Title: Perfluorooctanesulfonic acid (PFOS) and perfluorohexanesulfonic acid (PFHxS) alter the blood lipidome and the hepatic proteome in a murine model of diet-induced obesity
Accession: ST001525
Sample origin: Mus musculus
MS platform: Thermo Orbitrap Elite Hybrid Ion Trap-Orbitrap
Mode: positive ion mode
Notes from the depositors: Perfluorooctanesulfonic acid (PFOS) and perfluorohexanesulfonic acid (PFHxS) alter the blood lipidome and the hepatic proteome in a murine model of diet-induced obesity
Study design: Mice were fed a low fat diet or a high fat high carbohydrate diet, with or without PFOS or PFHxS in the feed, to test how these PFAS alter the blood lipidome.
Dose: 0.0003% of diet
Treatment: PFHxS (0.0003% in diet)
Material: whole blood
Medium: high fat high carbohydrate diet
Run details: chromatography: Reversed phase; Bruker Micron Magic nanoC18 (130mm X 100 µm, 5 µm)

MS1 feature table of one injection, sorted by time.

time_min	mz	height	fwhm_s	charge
52.33	677.296	1.4e3	78	-
52.33	875.198	1.3e3	98	-
52.33	818.589	1.3e3	79	-
52.33	830.517	1.0e3	75	-
52.40	570.355	4.6e3	75	-
52.40	493.112	1.8e3	16	-
52.40	800.230	1.2e3	95	-
52.40	837.603	1.1e3	104	-
52.40	792.244	9.3e2	19	-
52.45	393.086	2.6e4	20	1
52.45	471.131	1.7e4	20	1
52.45	449.149	1.5e4	25	1
52.45	399.770	2.4e3	54	-
52.45	601.088	2.4e3	20	-
52.45	358.071	1.9e3	51	-
52.45	787.667	1.2e3	39	-
52.49	911.144	3.5e3	67	1
52.49	616.176	1.6e3	141	-
52.49	730.159	1.6e3	100	-
52.49	728.143	1.6e3	81	-
52.49	400.578	1.5e3	29	-
52.49	838.521	1.3e3	85	-
52.57	433.153	1.6e4	33	1
52.57	387.193	4.5e3	38	-
52.57	406.172	1.8e3	34	-
52.57	481.263	1.8e3	52	-
52.57	774.527	1.5e3	72	-
52.57	465.250	1.3e3	37	-
52.57	655.121	1.2e3	74	-
52.59	495.128	1.2e4	38	1
52.59	507.121	6.3e3	33	1
52.59	377.091	5.2e3	47	-
52.59	597.059	4.1e3	51	1
52.59	530.138	4.0e3	45	-
52.59	812.611	3.2e3	42	-
52.59	604.537	2.6e3	88	-
52.59	833.570	1.9e3	92	-
52.59	786.251	1.7e3	83	-
52.59	369.140	1.7e3	45	-
52.59	508.339	1.5e3	55	-
52.59	408.909	1.4e3	46	-
52.59	410.167	1.4e3	30	-
52.59	507.363	1.3e3	30	-
52.59	391.284	1.3e3	80	-
52.59	857.572	1.1e3	91	-
52.59	796.547	1.1e3	43	-
52.67	489.111	2.0e4	38	1
52.67	476.313	5.4e3	88	1
52.67	424.897	3.8e3	58	-
52.67	625.085	3.6e3	33	-
52.67	392.157	3.1e3	42	-
52.67	436.890	2.8e3	57	-
52.67	764.542	2.0e3	86	-
52.67	439.341	1.9e3	71	-
52.67	409.175	9.9e2	19	-
52.67	566.344	9.8e2	52	-
52.73	459.906	9.9e3	42	-
52.73	627.533	3.9e3	63	1
52.73	477.916	3.3e3	46	-
52.73	622.407	1.6e3	79	-
52.73	601.518	1.5e3	88	-
52.73	837.548	1.5e3	93	-
52.73	913.526	1.3e3	15	-
52.73	652.381	1.2e3	33	-
52.73	507.248	1.1e3	23	-
52.73	465.083	1.1e3	52	-
52.73	363.022	9.8e2	41	-
52.77	603.104	2.3e3	58	-
52.77	580.360	1.6e3	75	-
52.77	420.188	1.4e3	28	-
52.77	886.508	1.3e3	39	-
52.77	387.151	1.2e3	28	-
52.77	814.522	1.1e3	92	-
52.77	414.269	1.0e3	22	-
52.82	812.614	3.1e3	29	-
52.82	622.370	1.5e3	90	-
52.82	802.161	1.3e3	89	-
52.82	828.503	1.2e3	20	-
52.82	666.397	1.2e3	27	-
52.82	885.546	9.5e2	75	-
52.82	433.065	9.1e2	28	-
52.87	546.355	1.7e4	36	1
52.87	696.279	3.8e3	35	1
52.87	568.264	3.2e3	33	-
52.87	528.345	3.1e3	39	-
52.87	672.279	2.7e3	69	1
52.87	418.880	2.7e3	38	-
52.87	528.272	2.4e3	18	-
52.87	554.854	2.2e3	42	-
52.87	912.524	1.8e3	58	-
52.87	632.391	1.6e3	47	-
52.87	571.358	1.5e3	79	-
52.87	859.530	1.4e3	80	-
52.87	815.561	1.4e3	110	-
52.87	839.215	1.2e3	61	-
52.87	599.252	1.1e3	56	-
52.87	708.169	1.1e3	55	-
52.87	675.543	1.1e3	20	-
52.87	708.541	9.6e2	27	-
52.90	546.283	5.8e3	81	1
52.90	911.235	1.7e3	95	-
52.90	800.159	1.0e3	50	-
52.96	454.901	2.0e3	101	-
52.96	570.282	1.5e3	52	-
52.96	595.881	1.3e3	59	-
52.96	968.247	9.4e2	46	-
53.03	828.537	9.9e2	18	-
53.03	801.231	9.0e2	13	-
53.10	926.267	9.9e3	131	-
53.10	500.933	3.2e3	78	-
53.10	775.254	1.5e3	119	-
53.10	832.534	8.1e2	58	-
53.15	928.267	3.1e3	115	1
53.15	1003.285	1.1e3	47	-
53.15	819.210	1.0e3	64	-
53.15	914.143	8.3e2	23	-
53.17	559.303	1.4e3	66	-
53.17	1189.306	1.0e3	55	-
53.17	1022.239	9.8e2	56	-
53.17	838.197	9.6e2	61	-
53.17	811.161	9.3e2	14	-
53.17	1262.326	9.0e2	14	-
53.21	781.226	1.6e4	116	1
53.21	836.198	1.9e3	109	-
53.21	841.153	9.2e2	22	-
53.24	851.251	8.7e3	121	-
53.24	927.267	6.1e3	122	-
53.24	793.522	1.1e3	42	2
53.24	800.182	1.0e3	36	-
53.24	817.258	9.9e2	46	1
53.24	669.155	8.8e2	54	-
53.27	853.248	3.4e3	124	1
53.27	1077.302	2.9e3	109	1
53.27	1223.343	1.9e3	110	1
53.27	687.183	1.4e3	107	-
53.27	1295.364	1.1e3	51	-
53.27	705.211	8.2e2	68	-
53.27	780.467	7.8e2	51	-
53.34	729.141	1.1e3	68	-
53.36	806.206	1.3e3	34	1
53.44	850.250	1.2e4	125	-
53.44	852.248	6.3e3	120	-
53.44	1002.286	2.2e3	85	-
53.44	430.888	2.1e3	12	-
53.44	1150.324	1.6e3	83	-
53.44	837.198	1.6e3	89	-
53.44	783.225	1.6e3	73	-
53.47	612.200	9.5e2	48	-
53.47	928.246	9.0e2	57	-
53.47	1294.363	8.7e2	46	-
53.50	703.214	1.8e3	128	-
53.50	927.248	8.5e2	52	-
53.50	761.203	8.4e2	51	-
53.54	447.123	2.8e3	53	-
53.54	704.210	1.4e3	91	-
53.54	596.356	1.1e3	58	-
53.54	816.539	8.4e2	43	-
53.58	610.371	1.9e3	67	-
53.63	580.124	8.0e2	60	-
53.63	507.084	8.0e2	24	-
53.71	926.248	1.0e3	80	-
53.91	518.322	1.6e3	80	-
53.95	391.284	1.3e3	21	-
53.95	760.202	8.1e2	65	-
54.27	437.193	9.9e2	78	-
54.32	724.440	7.9e2	39	-
